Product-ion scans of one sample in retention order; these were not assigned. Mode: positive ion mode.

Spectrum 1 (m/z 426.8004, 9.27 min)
m/z 90.983 | 100; 107.968 | 4; 184.892 | 10; 185.893 | 7; 190.904 | 14; 191.035 | 7; 199.100 | 5; 203.069 | 6; 226.953 | 15; 243.947 | 4; 252.092 | 5; 258.894 | 10; 259.109 | 9; 259.897 | 6; 260.935 | 4; 309.291 | 8; 310.848 | 5; 357.037 | 5; 367.280 | 5; 377.241 | 5; 381.172 | 4; 388.146 | 5.

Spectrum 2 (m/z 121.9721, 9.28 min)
m/z 120.048 | 8; 121.972 | 100.

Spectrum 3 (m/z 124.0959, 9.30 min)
m/z 83.066 | 100; 84.064 | 86; 107.066 | 50; 115.973 | 61.

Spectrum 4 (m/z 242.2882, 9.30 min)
m/z 107.975 | 10; 184.853 | 5; 242.288 | 100.

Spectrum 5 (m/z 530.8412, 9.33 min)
m/z 90.984 | 16; 107.975 | 5; 147.009 | 4; 147.061 | 6; 158.970 | 24; 190.908 | 14; 197.979 | 5; 209.086 | 6; 223.033 | 6; 226.955 | 100; 227.963 | 4; 228.954 | 8; 258.924 | 5; 296.859 | 4; 298.859 | 4; 350.875 | 4; 362.862 | 4; 362.929 | 5; 397.027 | 6; 442.985 | 5; 460.994 | 5; 465.245 | 6.

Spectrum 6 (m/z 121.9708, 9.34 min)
m/z 121.083 | 4; 121.971 | 100; 122.061 | 7; 122.075 | 6; 122.097 | 19.

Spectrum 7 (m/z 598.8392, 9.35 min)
m/z 90.984 | 21; 140.070 | 9; 158.945 | 11; 158.970 | 10; 163.038 | 11; 191.905 | 9; 209.984 | 12; 226.956 | 100; 252.882 | 8; 258.904 | 11; 258.992 | 8; 284.824 | 16; 294.934 | 25; 325.210 | 8; 350.840 | 14; 352.801 | 14; 430.913 | 17; 506.677 | 9; 560.972 | 11; 581.305 | 10; 595.423 | 10; 596.600 | 21.

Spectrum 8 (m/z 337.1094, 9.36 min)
m/z 80.951 | 7; 132.991 | 7; 133.987 | 7; 186.075 | 9; 190.113 | 8; 190.900 | 5; 200.867 | 5; 200.942 | 8; 247.247 | 5; 265.137 | 5; 272.894 | 5; 291.895 | 10; 295.131 | 7; 303.310 | 10; 335.220 | 5; 337.104 | 100.

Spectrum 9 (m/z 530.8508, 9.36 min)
m/z 90.983 | 20; 158.967 | 20; 160.971 | 5; 184.896 | 7; 190.905 | 9; 191.900 | 7; 192.925 | 6; 226.953 | 100; 228.964 | 4; 241.053 | 5; 252.880 | 4; 262.875 | 5; 274.989 | 5; 286.142 | 4; 462.759 | 5; 464.187 | 4; 530.857 | 7.

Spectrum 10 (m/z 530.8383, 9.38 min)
m/z 90.982 | 24; 133.022 | 5; 140.054 | 5; 158.968 | 23; 190.907 | 8; 191.027 | 5; 200.945 | 5; 225.878 | 5; 226.897 | 5; 226.955 | 100; 227.953 | 9; 259.002 | 6; 270.144 | 5; 278.706 | 5; 283.159 | 5; 326.887 | 4; 346.789 | 4; 352.807 | 6; 362.922 | 5; 394.871 | 5; 397.035 | 5; 494.347 | 4.

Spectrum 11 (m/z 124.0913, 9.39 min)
m/z 82.944 | 1; 83.064 | 5; 84.060 | 2; 124.092 | 100.

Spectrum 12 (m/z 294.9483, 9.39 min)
m/z 90.982 | 100; 158.971 | 64; 159.978 | 9; 160.972 | 5; 195.097 | 5; 226.953 | 67; 235.135 | 12; 235.247 | 5; 254.143 | 6; 293.176 | 4.

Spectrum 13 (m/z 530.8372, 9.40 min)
m/z 90.983 | 48; 107.974 | 12; 132.991 | 6; 158.969 | 52; 184.893 | 5; 190.904 | 5; 192.038 | 6; 200.964 | 5; 226.953 | 100; 227.953 | 8; 252.118 | 4; 274.900 | 5; 295.902 | 8; 323.943 | 4; 352.797 | 4; 360.964 | 5; 362.924 | 6; 364.015 | 5; 392.976 | 4; 459.111 | 5; 487.978 | 4.

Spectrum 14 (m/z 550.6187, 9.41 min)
m/z 90.982 | 24; 140.984 | 36; 158.972 | 39; 190.905 | 18; 195.045 | 16; 214.964 | 16; 216.925 | 100; 235.024 | 17; 242.853 | 16; 264.268 | 91; 290.940 | 26; 296.333 | 16; 298.347 | 42; 314.906 | 18; 407.276 | 19; 424.717 | 19; 486.037 | 16; 509.395 | 26; 536.514 | 65; 539.328 | 22; 547.341 | 22; 548.593 | 20.

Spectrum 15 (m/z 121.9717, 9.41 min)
m/z 121.085 | 7; 121.952 | 13; 121.972 | 100; 122.077 | 5; 122.100 | 4.

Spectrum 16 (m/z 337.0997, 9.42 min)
m/z 82.950 | 56; 126.033 | 48; 132.992 | 46; 135.004 | 100; 151.078 | 52; 152.009 | 42; 153.090 | 50; 169.041 | 90; 182.994 | 58; 198.029 | 58; 222.094 | 42; 226.960 | 40; 269.931 | 63; 277.136 | 63; 335.142 | 96; 335.191 | 35.

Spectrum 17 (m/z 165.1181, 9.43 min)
m/z 84.051 | 15; 96.086 | 18; 107.067 | 13; 108.064 | 15; 124.093 | 100; 125.074 | 43; 145.959 | 24; 148.093 | 44; 148.126 | 18; 149.086 | 16.

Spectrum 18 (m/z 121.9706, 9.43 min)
m/z 121.972 | 100; 122.019 | 14; 122.074 | 8.

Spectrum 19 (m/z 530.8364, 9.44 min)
m/z 90.982 | 21; 158.967 | 17; 190.902 | 5; 192.910 | 6; 226.955 | 100; 294.092 | 4; 294.939 | 8; 529.336 | 4.

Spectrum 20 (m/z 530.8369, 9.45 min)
m/z 90.982 | 34; 120.993 | 6; 138.913 | 5; 158.932 | 6; 158.969 | 22; 184.894 | 4; 190.908 | 6; 191.908 | 4; 208.872 | 4; 208.982 | 5; 216.982 | 4; 226.955 | 100; 227.959 | 10; 294.941 | 9; 296.994 | 5; 362.922 | 5; 392.880 | 6; 392.986 | 4; 484.875 | 6; 513.366 | 5.

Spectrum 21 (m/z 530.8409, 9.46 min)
m/z 90.985 | 18; 158.969 | 29; 174.956 | 5; 184.072 | 4; 200.956 | 6; 216.930 | 5; 222.041 | 5; 226.954 | 100; 352.829 | 5; 361.797 | 5; 362.930 | 5; 364.988 | 6; 414.749 | 5.

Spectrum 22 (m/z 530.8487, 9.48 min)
m/z 90.982 | 17; 158.967 | 22; 160.094 | 5; 190.903 | 6; 191.904 | 7; 193.083 | 4; 226.955 | 100; 234.971 | 5; 270.978 | 4; 282.693 | 4; 294.941 | 4; 321.881 | 4; 337.892 | 6; 362.930 | 7; 512.021 | 5; 530.852 | 5.

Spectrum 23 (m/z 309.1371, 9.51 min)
m/z 83.090 | 7; 90.986 | 5; 107.973 | 4; 118.975 | 4; 125.117 | 5; 175.043 | 4; 182.039 | 7; 182.900 | 7; 183.070 | 4; 184.894 | 5; 193.080 | 4; 195.010 | 4; 240.901 | 6; 242.847 | 4; 262.890 | 4; 263.961 | 5; 268.301 | 4; 307.158 | 12; 309.133 | 100.

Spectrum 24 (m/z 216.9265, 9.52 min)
m/z 80.953 | 100; 82.948 | 5; 87.984 | 15; 90.982 | 25; 109.099 | 5; 133.986 | 5; 150.112 | 7; 215.119 | 8.

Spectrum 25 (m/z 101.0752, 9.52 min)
m/z 89.008 | 11; 101.077 | 100.

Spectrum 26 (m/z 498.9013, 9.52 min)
m/z 90.982 | 37; 146.909 | 7; 158.971 | 48; 161.021 | 9; 163.006 | 13; 184.892 | 19; 198.994 | 8; 226.954 | 100; 238.014 | 9; 252.869 | 8; 284.806 | 15; 286.830 | 8; 295.902 | 9; 300.988 | 10; 302.838 | 8; 360.877 | 7; 362.922 | 13; 363.915 | 9; 388.859 | 7; 430.914 | 11; 454.960 | 9; 497.274 | 10.

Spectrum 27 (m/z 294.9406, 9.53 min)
m/z 90.982 | 100; 158.968 | 91; 159.972 | 4; 186.228 | 4; 226.920 | 4; 226.953 | 55; 227.954 | 6; 250.881 | 5; 255.115 | 4.

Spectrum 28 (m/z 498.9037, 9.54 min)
m/z 90.982 | 46; 98.012 | 8; 108.989 | 8; 115.950 | 7; 158.966 | 42; 226.955 | 100; 227.012 | 7; 227.957 | 6; 228.960 | 13; 251.133 | 7; 252.880 | 16; 271.977 | 6; 295.937 | 10; 320.870 | 11; 362.934 | 15; 365.215 | 9; 371.161 | 7; 391.157 | 7; 408.964 | 9; 449.313 | 7; 480.971 | 7; 495.858 | 10.

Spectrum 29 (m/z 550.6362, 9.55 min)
m/z 82.951 | 14; 90.980 | 27; 157.151 | 13; 158.971 | 31; 184.894 | 19; 216.927 | 100; 226.955 | 32; 243.947 | 28; 249.094 | 18; 282.302 | 21; 289.966 | 15; 296.344 | 20; 298.349 | 50; 299.355 | 21; 311.188 | 13; 353.032 | 17; 384.976 | 15; 462.065 | 16; 486.987 | 15; 502.850 | 13; 507.354 | 13; 509.030 | 13.

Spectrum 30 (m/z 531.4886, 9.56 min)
m/z 90.983 | 12; 158.968 | 17; 226.955 | 100; 227.956 | 5; 531.487 | 36.

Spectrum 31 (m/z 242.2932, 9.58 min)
m/z 82.950 | 20; 85.105 | 19; 107.973 | 100; 159.099 | 18; 171.084 | 36; 184.892 | 38.

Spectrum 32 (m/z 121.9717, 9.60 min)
m/z 120.993 | 9; 121.033 | 8; 121.971 | 100; 122.068 | 11; 122.101 | 36.

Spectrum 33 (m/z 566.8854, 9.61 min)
m/z 90.981 | 29; 158.970 | 26; 161.022 | 10; 162.908 | 6; 171.019 | 6; 226.875 | 6; 226.954 | 100; 253.882 | 7; 264.289 | 10; 282.290 | 8; 284.271 | 6; 290.967 | 6; 292.700 | 7; 294.938 | 15; 310.308 | 14; 326.875 | 13; 352.791 | 12; 362.931 | 41; 430.833 | 11; 430.912 | 9; 432.902 | 6; 522.944 | 8.

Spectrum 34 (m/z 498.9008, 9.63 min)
m/z 80.955 | 7; 90.982 | 42; 101.074 | 12; 158.943 | 11; 158.969 | 37; 184.890 | 13; 226.952 | 100; 282.806 | 7; 291.959 | 7; 294.347 | 8; 294.944 | 7; 327.947 | 6; 346.240 | 7; 351.020 | 8; 362.929 | 7; 417.017 | 7; 428.975 | 8; 451.892 | 6; 453.880 | 8; 496.309 | 8; 496.839 | 8; 497.232 | 7.

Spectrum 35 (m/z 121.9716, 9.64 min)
m/z 80.938 | 3; 121.970 | 100.

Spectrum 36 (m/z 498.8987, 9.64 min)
m/z 90.983 | 77; 140.066 | 8; 147.024 | 7; 158.920 | 6; 158.969 | 42; 159.973 | 6; 162.994 | 7; 171.013 | 9; 184.898 | 13; 186.977 | 7; 226.953 | 100; 227.954 | 16; 228.959 | 7; 252.873 | 16; 297.008 | 9; 307.014 | 7; 362.931 | 13; 364.964 | 9; 365.143 | 7; 429.045 | 7; 463.792 | 6; 496.333 | 7.

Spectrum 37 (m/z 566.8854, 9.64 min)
m/z 90.970 | 10; 90.983 | 35; 96.086 | 9; 158.968 | 61; 200.955 | 8; 216.941 | 9; 226.957 | 100; 230.988 | 9; 243.944 | 10; 270.288 | 8; 283.282 | 11; 284.294 | 12; 294.869 | 8; 296.940 | 11; 310.306 | 12; 327.890 | 11; 362.008 | 11; 362.929 | 37; 364.938 | 12; 397.031 | 12; 430.915 | 38; 564.579 | 9.

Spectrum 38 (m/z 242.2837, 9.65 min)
m/z 85.107 | 23; 86.110 | 39; 90.979 | 27; 107.972 | 100; 148.120 | 31; 185.113 | 23; 233.902 | 23.

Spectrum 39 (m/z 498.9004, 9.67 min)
m/z 80.979 | 6; 82.952 | 8; 87.982 | 4; 90.983 | 26; 140.064 | 6; 158.968 | 44; 159.981 | 5; 162.999 | 5; 184.895 | 15; 184.982 | 5; 226.955 | 100; 228.958 | 10; 233.130 | 6; 250.804 | 6; 263.062 | 4; 276.941 | 5; 294.942 | 15; 296.871 | 5; 317.885 | 4; 362.929 | 15; 364.011 | 5; 456.983 | 4.

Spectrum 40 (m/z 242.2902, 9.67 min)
m/z 85.108 | 15; 90.983 | 9; 107.054 | 9; 107.975 | 8; 133.081 | 6; 139.078 | 9; 158.967 | 6; 178.102 | 8; 199.191 | 6; 216.033 | 7; 242.286 | 100.

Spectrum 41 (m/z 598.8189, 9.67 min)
m/z 90.982 | 29; 158.970 | 20; 226.956 | 100; 227.288 | 5; 227.959 | 4; 243.938 | 5; 261.036 | 5; 264.169 | 6; 265.042 | 6; 294.934 | 25; 299.865 | 6; 313.280 | 5; 362.931 | 25; 364.996 | 5; 392.878 | 5; 396.994 | 5; 397.092 | 5; 420.781 | 7; 430.928 | 9; 430.979 | 5; 554.836 | 5; 595.369 | 8.

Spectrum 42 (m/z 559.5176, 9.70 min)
m/z 90.985 | 11; 154.993 | 10; 158.970 | 51; 183.062 | 10; 216.930 | 14; 218.926 | 12; 226.955 | 80; 267.297 | 14; 268.991 | 14; 322.966 | 14; 326.887 | 14; 326.940 | 10; 342.775 | 9; 352.797 | 10; 352.901 | 12; 354.996 | 10; 520.971 | 10; 538.425 | 10; 538.505 | 13; 538.975 | 11; 557.490 | 11; 559.516 | 100.

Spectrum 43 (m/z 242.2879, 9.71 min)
m/z 85.104 | 8; 107.054 | 5; 107.972 | 15; 173.099 | 7; 187.104 | 6; 242.287 | 100.

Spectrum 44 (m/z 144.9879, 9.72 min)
m/z 121.971 | 100; 123.969 | 6; 131.967 | 12; 144.987 | 25.

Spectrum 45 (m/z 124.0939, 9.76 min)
m/z 83.054 | 2; 107.064 | 1; 124.092 | 100.

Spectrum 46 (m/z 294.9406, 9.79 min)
m/z 90.982 | 100; 91.985 | 4; 92.975 | 5; 108.995 | 4; 146.098 | 4; 158.967 | 85; 226.953 | 71; 293.206 | 6.

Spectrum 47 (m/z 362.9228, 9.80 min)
m/z 90.982 | 69; 158.968 | 75; 226.955 | 100; 361.147 | 6.

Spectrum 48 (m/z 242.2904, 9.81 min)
m/z 85.107 | 13; 90.981 | 10; 106.956 | 3; 107.972 | 6; 158.970 | 3; 174.016 | 2; 184.891 | 4; 198.226 | 3; 201.088 | 2; 242.287 | 100.

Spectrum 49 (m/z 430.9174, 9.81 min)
m/z 90.982 | 27; 158.969 | 15; 226.953 | 100; 227.957 | 5; 429.289 | 6.

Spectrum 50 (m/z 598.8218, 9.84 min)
m/z 117.098 | 5; 157.013 | 6; 158.968 | 70; 173.026 | 6; 226.957 | 100; 294.940 | 14; 295.096 | 5; 311.185 | 5; 327.901 | 5; 329.128 | 5; 334.979 | 5; 352.802 | 6; 362.927 | 58; 363.074 | 5; 430.911 | 23; 431.011 | 7; 465.221 | 5; 529.115 | 6; 554.988 | 11; 595.355 | 5; 595.490 | 5; 596.603 | 9.

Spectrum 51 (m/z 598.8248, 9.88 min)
m/z 90.983 | 27; 158.899 | 8; 158.968 | 44; 175.033 | 7; 200.955 | 12; 226.954 | 100; 227.933 | 6; 227.958 | 15; 228.930 | 8; 228.956 | 8; 284.817 | 10; 294.940 | 15; 326.943 | 6; 329.232 | 6; 336.897 | 7; 362.926 | 35; 386.982 | 7; 396.991 | 6; 430.919 | 10; 431.905 | 6; 460.869 | 7; 595.503 | 6.

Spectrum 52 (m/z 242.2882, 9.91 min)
m/z 85.109 | 8; 86.104 | 7; 90.985 | 8; 99.124 | 4; 106.958 | 4; 107.971 | 20; 116.978 | 3; 118.963 | 5; 126.988 | 3; 148.089 | 4; 161.971 | 5; 173.029 | 5; 200.236 | 5; 213.981 | 3; 242.287 | 100.

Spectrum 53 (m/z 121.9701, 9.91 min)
m/z 121.080 | 9; 121.971 | 100; 122.078 | 13; 122.102 | 28.

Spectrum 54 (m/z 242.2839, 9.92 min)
m/z 85.106 | 3; 90.984 | 15; 101.068 | 4; 107.973 | 7; 123.092 | 3; 132.993 | 4; 158.964 | 3; 221.853 | 4; 242.287 | 100.

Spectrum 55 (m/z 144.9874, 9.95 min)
m/z 121.971 | 100; 131.967 | 10; 144.985 | 25.

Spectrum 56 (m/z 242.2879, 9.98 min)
m/z 85.106 | 11; 90.983 | 3; 107.976 | 8; 125.978 | 3; 137.115 | 5; 161.972 | 4; 175.955 | 4; 242.288 | 100.

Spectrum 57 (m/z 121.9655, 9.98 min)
m/z 82.071 | 48; 83.063 | 76; 108.954 | 100.

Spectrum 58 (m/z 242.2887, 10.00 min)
m/z 85.108 | 7; 99.124 | 4; 107.972 | 13; 158.956 | 3; 175.035 | 3; 176.042 | 2; 226.905 | 4; 242.288 | 100.

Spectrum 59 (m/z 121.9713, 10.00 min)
m/z 82.073 | 6; 121.971 | 100.

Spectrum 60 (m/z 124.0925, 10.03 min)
m/z 82.072 | 1; 82.945 | 1; 83.068 | 4; 124.091 | 100.

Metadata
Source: Homo sapiens
MS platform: impact
Preparation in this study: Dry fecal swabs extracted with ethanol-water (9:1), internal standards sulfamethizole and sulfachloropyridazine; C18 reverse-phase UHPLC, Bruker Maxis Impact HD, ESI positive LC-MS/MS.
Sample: clinical group: healthy; time: day 6; method: C18 reverse phase, ESI positive, Maxis Impact HD; extract: ethanol-water (9:1); material: feces
Dataset: Malawi Legume Study
